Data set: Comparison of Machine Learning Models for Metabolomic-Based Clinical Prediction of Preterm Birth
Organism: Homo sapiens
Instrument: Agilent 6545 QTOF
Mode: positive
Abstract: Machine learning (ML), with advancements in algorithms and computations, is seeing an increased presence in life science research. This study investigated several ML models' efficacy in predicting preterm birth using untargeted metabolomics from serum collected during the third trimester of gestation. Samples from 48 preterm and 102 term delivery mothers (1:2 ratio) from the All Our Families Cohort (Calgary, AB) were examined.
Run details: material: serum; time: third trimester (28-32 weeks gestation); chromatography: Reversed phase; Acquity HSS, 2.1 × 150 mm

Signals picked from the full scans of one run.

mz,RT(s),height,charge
227.139,191,8.6e3,1
195.110,191,1.9e4,1
185.042,191,1.9e4,1
302.196,192,1.5e4,1
258.206,192,4.5e3,1
207.110,193,3.7e4,1
376.232,193,8.0e3,1
223.057,193,1.1e4,1
215.089,195,1.2e4,1
239.139,195,3.4e4,1
261.121,195,7.8e3,1
268.116,195,4.1e3,1
305.147,196,2.5e4,-
187.095,196,1.5e5,1
140.143,196,5.8e3,1
169.084,196,3.0e4,1
404.215,197,5.4e3,1
229.068,197,3.2e4,-
332.206,197,9.7e3,1
199.094,199,5.3e3,1
258.169,199,4.2e3,1
211.094,199,1.4e4,1
181.084,199,5.4e3,-
582.298,200,6.1e3,1
199.058,200,4.5e3,1
323.157,201,5.3e3,1
247.049,201,5.9e3,-
185.079,202,5.9e4,1
207.060,202,3.4e4,1
127.075,202,1.4e4,1
241.104,202,6.2e3,-
224.090,203,1.1e5,1
243.183,203,8.9e3,2
215.089,203,6.9e3,1
197.079,203,3.7e4,1
303.141,204,1.4e4,1
261.131,205,2.3e5,1
293.147,205,5.7e3,1
239.148,205,5.3e3,1
157.084,206,4.1e5,1
135.101,206,5.6e3,1
181.072,206,2.7e4,-
183.063,206,2.1e4,1
263.137,207,2.7e4,1
390.199,207,4.1e3,1
221.170,208,8.8e3,2
188.071,208,5.8e5,1
205.098,208,5.7e5,1
434.226,208,8.2e4,1
146.060,208,1.9e4,1
144.081,208,1.5e4,-
118.065,208,1.3e4,1
159.091,208,1.2e4,1
227.082,208,9.0e3,1
132.080,208,8.8e3,1
200.128,208,7.8e3,1
170.060,208,5.3e3,-
229.104,209,4.1e3,1
416.216,210,1.0e5,1
223.057,210,4.3e3,1
219.110,210,8.4e3,1
183.100,211,7.7e3,1
372.188,211,5.4e3,-
231.120,212,1.4e4,1
281.113,212,1.1e4,1
241.104,212,7.9e3,1
233.063,212,6.5e3,1
217.097,212,1.2e4,1
237.160,212,1.1e4,1
445.241,212,4.7e3,1
199.157,213,5.6e3,2
506.246,213,5.1e3,1
175.034,214,1.3e5,1
327.078,214,3.0e4,1
105.526,214,1.0e4,-
169.017,214,8.2e3,1
299.079,214,8.2e3,1
113.060,214,8.0e3,1
187.028,214,6.1e3,1
261.065,214,4.4e3,1
305.097,215,2.7e4,1
150.044,215,9.7e3,2
153.052,215,6.3e3,-
261.123,215,5.4e3,-
261.142,215,4.5e3,1
241.155,215,7.2e4,1
227.089,215,6.0e4,1
251.176,216,1.6e5,1
151.032,216,3.3e4,1
300.216,216,1.2e4,1
542.294,216,5.6e3,-
432.209,216,4.7e3,1
209.128,216,4.3e3,1
201.110,217,3.2e4,1
239.089,217,5.7e3,1
181.084,218,1.6e4,-
199.094,218,1.1e4,1
545.293,218,4.2e3,1
183.063,218,5.8e3,1
114.092,221,3.1e5,1
136.074,221,8.8e4,1
102.091,221,6.0e3,1
277.152,222,1.0e5,1
255.170,222,5.3e3,-
256.190,222,1.6e4,1
195.099,223,1.1e4,1
305.157,223,5.3e4,1
213.110,223,8.7e3,1
110.536,224,4.7e3,-
141.091,224,1.5e5,1
95.086,224,2.1e4,1
231.120,224,1.5e4,1
101.530,224,1.3e4,-
230.107,224,6.1e3,2
163.073,224,5.8e3,1
160.064,224,5.4e3,2
142.054,224,5.4e3,-
123.081,224,3.3e4,1
225.043,224,9.1e3,1
131.049,224,4.3e3,-
200.164,224,4.2e3,1
227.089,225,3.3e4,1
374.204,226,3.7e4,1
225.110,226,1.4e4,1
159.112,226,6.1e3,1
261.121,227,5.9e4,1
233.126,227,6.2e3,1
430.230,230,6.9e3,1
196.040,230,5.0e3,1
453.245,230,1.4e4,2
179.068,230,1.3e4,1
271.115,230,6.6e3,-
229.104,230,5.0e3,-
130.159,231,6.6e4,1
527.283,231,5.1e4,1
211.094,231,7.2e4,1
247.144,231,1.8e4,1
239.089,231,1.1e4,1
269.126,231,1.0e4,1
545.293,231,6.3e3,-
181.084,231,4.5e3,-
209.079,232,1.9e4,1
275.146,232,9.9e3,1
202.180,234,9.5e4,1
193.047,234,7.9e3,1
212.128,234,2.2e4,1
253.155,234,6.3e3,1
121.051,235,3.4e4,-
201.110,236,4.9e4,1
316.212,236,2.2e5,1
125.060,236,9.8e3,1
374.204,236,8.6e3,1
246.169,236,4.3e3,1
234.111,237,3.5e5,1
122.096,237,7.7e3,1
225.159,237,4.6e3,1
122.060,237,5.2e4,1
239.126,238,4.5e4,1
349.183,238,4.4e4,1
123.080,238,4.7e3,-
277.152,238,2.7e4,1
263.074,238,5.0e3,1
192.063,238,4.4e3,1
291.168,239,6.8e3,1
217.097,239,1.4e4,1
515.283,239,6.4e3,1
261.121,240,5.1e4,1
223.094,240,3.3e4,1
144.081,240,5.5e3,1
195.089,240,2.3e5,1
175.034,240,6.4e3,1
656.362,241,1.1e4,1
245.135,242,1.1e4,1
239.088,242,6.2e3,1
154.123,243,1.9e4,1
197.079,243,4.7e4,1
638.352,243,4.6e4,1
156.081,243,1.4e4,-
275.146,243,2.1e4,1
167.067,243,6.1e3,1
272.186,244,2.1e5,1
195.098,244,5.6e4,-
485.273,244,3.8e4,1
182.079,245,2.0e4,1
242.175,245,1.7e4,1
388.220,246,8.7e4,1
299.146,246,6.2e3,1
366.238,246,4.5e3,-
213.110,246,2.0e5,1
209.078,246,1.0e4,1
541.298,246,8.4e3,-
185.079,247,4.4e3,-
171.099,247,2.1e4,1
319.172,247,5.9e3,1
264.125,248,5.8e3,-
265.122,248,3.5e4,1
193.084,249,4.9e3,1
344.194,249,5.0e3,-
393.209,249,4.0e4,1
388.221,251,1.9e5,1
366.238,251,9.5e3,1
287.100,251,5.2e3,1
213.073,251,8.7e3,1
215.126,253,8.3e5,1
277.096,253,2.0e4,-
193.143,253,4.6e3,1
116.049,254,6.8e3,-
596.341,254,2.3e4,-
239.126,254,5.7e4,1
269.136,254,4.7e3,1
749.420,255,3.7e4,1
603.790,255,5.5e3,2
767.430,255,8.8e3,1
402.235,255,5.4e3,-
510.758,256,4.7e3,2
652.367,256,7.4e3,1
223.144,257,5.8e3,1
175.034,258,4.8e3,-
319.172,258,6.1e4,1
289.161,258,1.1e4,1
191.068,258,4.8e3,1
234.110,259,1.8e4,1
237.110,259,5.5e4,1
256.190,259,5.0e3,1
596.341,259,2.8e4,1
437.235,260,3.5e4,1
878.498,260,5.3e3,-
174.068,261,8.2e3,-
860.488,261,2.2e4,1
156.081,261,2.0e4,1
251.125,261,1.7e4,1
196.095,262,7.6e3,1
763.435,263,5.4e3,1
238.100,264,5.1e3,-
166.122,264,5.5e3,1
499.289,265,1.0e5,1
477.306,265,4.9e3,1
402.236,266,8.0e3,1
223.094,266,1.0e4,1
111.117,266,4.9e3,1
253.105,267,1.3e4,-
749.382,268,1.8e4,1
275.136,268,5.9e3,1
707.409,268,2.0e4,1
971.556,268,1.1e4,1
481.261,269,2.2e4,1
455.262,269,5.6e3,1
241.104,269,8.3e3,1
245.136,270,2.5e4,1
174.128,270,7.4e3,1
363.199,270,8.6e4,1
358.243,270,1.3e4,1
197.079,271,4.6e4,1
333.188,271,9.6e3,1
279.170,271,5.8e4,1
818.477,272,1.2e4,1
199.094,273,4.8e4,1
229.105,273,4.8e3,1
513.303,273,6.8e3,1
235.094,274,6.3e4,1
610.358,275,1.6e5,1
211.094,275,9.0e3,1
195.099,275,5.3e3,-
588.374,276,5.0e3,1
239.126,276,3.0e4,1
257.136,276,7.4e3,1
525.287,277,1.5e4,1
259.151,277,8.9e3,-
929.545,277,4.7e3,-
177.101,278,1.0e6,1
155.118,278,8.3e4,1
331.210,278,3.2e4,1
128.107,278,4.7e3,1
117.549,278,6.6e3,-
239.088,278,6.1e3,1
225.073,279,5.7e3,1
255.120,279,8.7e3,1
195.099,281,6.8e3,-
407.225,281,7.6e4,1
402.269,281,1.3e4,1
377.213,282,6.3e3,1
721.426,283,7.7e4,1
257.136,283,1.8e4,1
269.099,283,1.3e4,1
267.120,283,2.0e4,1
120.081,284,1.3e4,1
569.313,284,8.8e3,1
335.135,284,4.1e3,1
313.155,284,4.1e5,1
256.190,284,7.3e3,1
303.177,285,5.8e3,-
624.372,286,7.0e3,1
832.494,286,4.6e4,1
735.439,287,5.9e3,1
251.125,287,4.4e3,-
239.088,288,4.4e3,1
251.175,288,1.0e4,1
126.091,288,4.3e3,-
253.105,289,3.0e4,1
139.075,289,2.7e4,1
269.136,289,7.6e3,1
451.251,290,4.2e4,1
446.295,290,7.1e3,1
241.104,291,9.1e3,1
116.107,293,4.9e4,1
943.561,293,2.2e4,1
225.074,293,2.0e4,1
225.110,293,4.3e3,-
239.125,295,3.2e4,1
347.203,296,8.6e3,-
243.120,296,4.5e3,-
191.068,298,1.4e4,1
495.277,298,1.6e4,1
279.181,299,1.3e4,1
213.146,300,1.2e4,1
111.080,302,9.1e3,1
193.084,303,7.0e4,1
235.094,303,8.1e3,1
242.139,303,6.3e3,1
205.084,303,1.9e4,1
255.120,303,1.8e4,1
271.151,305,2.2e4,1
539.303,305,5.3e3,1
391.229,305,6.9e3,1
241.104,305,5.0e3,1
221.114,306,6.8e3,1
128.107,306,2.3e4,1
251.185,306,6.2e3,1
273.168,307,3.7e5,1
207.063,308,8.5e3,1
142.122,312,4.0e4,1
188.084,313,1.7e4,-
190.080,313,4.1e3,-
210.065,313,4.1e3,1
271.115,314,2.1e4,1
251.125,314,1.5e4,1
207.099,314,5.5e3,1
435.255,314,4.8e3,1
239.089,315,1.5e4,1
229.142,316,2.7e5,1
130.123,316,6.2e3,1
271.152,318,7.2e4,1
261.110,319,1.2e4,1
227.125,322,5.2e3,1
111.080,324,1.4e4,1
361.219,324,5.1e3,-
193.084,325,4.3e4,-
285.130,325,1.3e4,1
223.130,325,5.0e3,1
219.099,326,5.6e3,1
237.110,326,6.5e3,1
163.132,327,4.4e3,1
185.115,328,3.2e5,1
191.068,330,4.5e3,1
313.162,331,2.2e4,1
405.245,331,7.0e3,1
255.120,332,3.9e4,1
241.068,336,1.2e4,1
257.137,336,2.8e5,1
449.271,337,5.8e3,-
285.166,338,7.8e3,1
249.109,338,7.1e3,1
221.078,338,5.4e3,1
210.101,338,1.9e4,2
275.080,338,6.5e3,1
271.115,338,4.4e3,1
173.117,339,3.0e4,1
305.161,339,6.9e3,2
135.555,339,4.6e3,-
195.099,339,5.7e4,1
251.139,341,4.0e4,1
121.051,341,2.8e4,-
179.104,342,1.1e4,1
128.107,342,8.0e3,1
493.297,343,4.4e3,-
229.141,344,6.9e4,1
287.147,345,3.1e4,1
253.141,346,4.4e3,1
285.168,347,2.1e5,1
255.120,347,4.7e4,1
245.174,347,4.5e3,1
205.060,347,3.5e4,1
183.078,347,5.5e3,1
210.112,348,8.0e3,1
331.209,348,3.0e4,1
221.115,349,1.3e4,1
249.109,349,8.0e3,1
292.070,351,5.6e3,1
305.162,351,2.4e5,2
210.102,351,2.0e5,2
213.110,351,4.9e4,1
173.117,351,4.7e4,1
434.159,351,1.5e4,1
482.190,351,9.4e3,1
247.085,351,7.1e3,1
191.128,351,6.1e3,1
188.000,351,4.8e3,-
465.201,352,6.3e4,1
218.087,352,8.5e3,2
405.205,352,6.6e3,1
